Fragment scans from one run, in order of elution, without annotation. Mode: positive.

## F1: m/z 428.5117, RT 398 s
ProductMz  height
150.1130  46
197.0700  28
204.1176  42
269.0599  16
285.1243  16
325.1506  40
343.1566  26
391.1898  20
393.2448  27
396.2739  21
409.2438  100
410.2434  90
411.2017  91
412.2551  63

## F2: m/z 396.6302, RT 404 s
ProductMz  height
147.0663  25
157.0779  27
159.1048  51
173.1232  27
199.0214  31
253.0605  32
269.1295  25
361.2448  41
366.1642  28
377.2257  24
378.1059  27
379.1005  100
380.2785  34
381.2539  59

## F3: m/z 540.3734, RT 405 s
ProductMz  height
366.2596  3
380.3388  10
381.2705  4
440.3244  100
441.3195  33
442.3447  4

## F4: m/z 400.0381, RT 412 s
ProductMz  height
137.1170  9
159.0840  11
161.0826  19
181.0426  10
295.1395  34
297.0732  13
313.1051  100
314.0601  20
363.1786  45
364.2078  16
381.1451  69
382.1646  37
383.1896  11
398.2747  27

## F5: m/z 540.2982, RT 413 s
ProductMz  height
380.3208  18
382.1722  7
394.3196  56
395.2803  16
438.3621  8
439.3295  6
440.3051  100
441.3250  34
493.3505  8
494.2031  5
495.0903  5
521.1576  11
522.1658  14
523.1643  11

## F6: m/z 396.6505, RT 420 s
ProductMz  height
133.0748  9
148.1641  8
150.1400  45
152.1464  49
161.1319  9
162.1482  26
164.1493  55
165.1832  15
166.1756  100
167.1530  12
178.1660  8
192.1646  15
379.1339  11
394.2916  11

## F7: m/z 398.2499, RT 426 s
ProductMz  height
126.1063  15
161.1559  53
201.1569  15
213.0761  17
295.0046  15
313.1636  70
316.1472  15
363.2098  22
379.1595  22
380.2245  22
381.2554  52
382.1360  15
396.2675  100
396.3910  19

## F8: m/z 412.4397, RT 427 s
ProductMz  height
150.1422  100
191.1410  16
204.1584  65
229.1375  11
269.1898  12
272.2176  14
313.2258  14
366.0515  12
380.2870  33
381.2693  16
393.2315  40
394.2994  98
395.2164  65
396.3475  17

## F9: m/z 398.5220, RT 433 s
ProductMz  height
164.1396  22
166.1335  27
181.0657  25
183.1180  23
285.1508  30
313.1698  26
335.2328  18
353.1534  16
361.0624  16
363.1634  17
379.1743  100
380.1257  57
381.1775  99
396.2772  69

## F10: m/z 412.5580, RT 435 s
ProductMz  height
150.1428  40
204.2108  26
205.1410  10
211.1031  8
269.1531  34
313.1935  11
366.1967  10
370.1772  8
377.1007  13
393.2017  52
394.2534  91
395.2466  100
396.1214  12
396.3515  9

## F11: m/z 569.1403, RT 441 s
ProductMz  height
265.1703  5
267.1662  14
268.1306  4
377.2916  10
389.2345  5
405.2389  25
406.2357  6
407.2828  100
408.2658  27
523.3087  5
524.0605  4
549.3223  5
550.2178  8
552.2053  6

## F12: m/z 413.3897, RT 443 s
ProductMz  height
150.0954  6
161.1498  11
197.0281  11
253.1602  10
269.1292  6
271.1826  32
285.1907  7
349.1800  14
377.1827  16
380.2386  7
394.2198  18
395.2096  75
396.2517  100
397.2551  23

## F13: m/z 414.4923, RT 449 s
ProductMz  height
150.1433  88
151.0686  9
161.1059  8
191.1553  11
204.1392  79
205.1811  12
271.1187  9
326.2348  9
382.2781  38
383.3284  14
395.2036  14
396.3010  100
397.2730  43
398.2549  14

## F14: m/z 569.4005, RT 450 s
ProductMz  height
249.1848  3
265.1751  6
266.1923  8
267.1732  42
268.1684  7
389.2662  7
407.2435  100
408.2112  28
409.2916  3

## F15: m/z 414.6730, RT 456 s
ProductMz  height
150.1139  100
191.2290  14
204.1935  70
315.1685  10
329.1417  10
377.2626  9
378.0937  9
379.1767  10
382.2875  25
384.2999  12
395.2157  88
396.2406  67
397.2690  46
398.3163  28

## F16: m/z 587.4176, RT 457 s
ProductMz  height
406.1795  4
407.1966  5
416.0176  4
423.2257  5
424.2505  11
425.2873  100
426.2634  28
427.2675  6
568.2386  10
569.1492  5
569.3613  4
570.2090  6
571.2150  4

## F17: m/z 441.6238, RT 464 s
ProductMz  height
331.1285  13
382.1731  17
387.2446  9
389.1723  8
395.2226  29
405.2254  35
406.2095  15
407.2278  18
412.1899  7
413.1803  7
422.2681  16
423.2502  100
424.2349  55
425.2052  46

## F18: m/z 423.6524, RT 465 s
ProductMz  height
227.1635  23
259.1165  12
281.0940  12
283.1141  30
285.1546  17
325.2973  13
387.2080  11
393.2425  34
395.2216  28
396.2477  14
404.1888  21
405.2315  100
406.2587  43
407.2231  30

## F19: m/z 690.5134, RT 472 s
ProductMz  height
372.0116  8
373.0327  22
374.0139  7
602.0920  5
627.9595  4
630.1429  4
647.0886  4
648.1617  4
654.0626  23
655.0931  13
656.0547  3
672.1033  100
673.0919  40
674.1201  14

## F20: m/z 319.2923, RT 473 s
ProductMz  height
187.0616  4
205.0864  4
217.0888  8
231.0473  43
232.0542  4
249.0518  12
255.1417  5
257.1556  7
265.1614  6
267.0270  19
283.0919  89
284.1381  16
301.1006  100
302.1306  18

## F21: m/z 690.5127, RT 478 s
ProductMz  height
354.0216  5
371.9943  6
373.0284  17
374.0315  5
602.0133  4
646.1024  4
654.0585  25
655.1081  10
656.1234  4
671.1041  4
672.1121  100
673.0884  45
674.0988  9

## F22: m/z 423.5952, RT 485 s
ProductMz  height
165.1742  22
243.1059  16
261.0882  22
295.1196  29
323.1642  21
325.1996  33
351.0626  26
362.1766  16
363.2305  13
369.0625  24
395.3449  18
405.2670  47
406.2961  13
407.2394  100

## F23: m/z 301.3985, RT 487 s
ProductMz  height
187.1026  7
217.0287  16
227.2092  7
229.0314  6
245.0204  4
254.1981  7
255.1607  12
257.0305  6
259.8336  6
265.1745  21
273.1893  6
282.1908  13
283.1137  100
284.0074  5

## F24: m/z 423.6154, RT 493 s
ProductMz  height
165.1449  100
231.1581  13
241.0217  16
259.1132  58
283.2376  9
295.1594  11
353.1506  9
377.1743  12
395.2636  12
396.2969  13
404.2481  17
405.2371  82
406.2741  28
407.2894  13

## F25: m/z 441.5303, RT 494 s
ProductMz  height
165.1568  12
227.1104  8
231.1497  15
259.0871  25
265.1658  9
277.0838  15
393.2470  10
395.2808  7
405.2434  27
406.2484  10
421.2853  9
423.2605  100
424.2635  29
425.2328  21

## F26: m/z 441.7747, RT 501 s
ProductMz  height
259.1032  5
380.2926  8
382.3035  100
383.3236  27
405.2822  4
422.2531  5
423.2153  15
424.2262  4
425.2275  6

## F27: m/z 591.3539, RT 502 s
ProductMz  height
380.1981  23
428.2752  20
429.2681  54
430.1946  18
544.1544  21
545.2604  43
547.2241  29
549.6548  18
572.2594  100
573.1355  81
573.4385  23
574.1399  71
575.0594  55
581.2672  22

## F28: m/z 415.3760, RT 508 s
ProductMz  height
119.1195  100
120.1247  6
127.1055  8
133.1337  12
151.0070  3
247.0521  8
251.0762  3
277.1206  17
279.0337  6
295.0425  40
296.0746  3
397.1329  13

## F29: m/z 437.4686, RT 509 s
ProductMz  height
171.1156  8
243.0379  9
273.1721  8
297.1782  12
303.0800  100
304.1020  21
350.2405  7
389.2412  7
391.1202  8
396.1470  7
419.2366  25
420.6834  7
421.3420  30
428.2097  9

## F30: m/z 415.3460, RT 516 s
ProductMz  height
117.1371  7
119.1182  100
120.1362  9
126.9656  7
133.1039  17
247.0683  7
277.0798  16
279.0719  15
295.0494  52
378.2124  7
379.2506  6
396.2724  9
397.1574  28
398.0274  9

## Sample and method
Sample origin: Fungi
MS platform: amaZon X
Preparation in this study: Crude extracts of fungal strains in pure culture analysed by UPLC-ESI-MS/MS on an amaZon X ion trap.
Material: crude extract of pure fungal culture
Method: UPLC-ESI-MS/MS, amaZon X
Setting: root endosphere isolate
Study: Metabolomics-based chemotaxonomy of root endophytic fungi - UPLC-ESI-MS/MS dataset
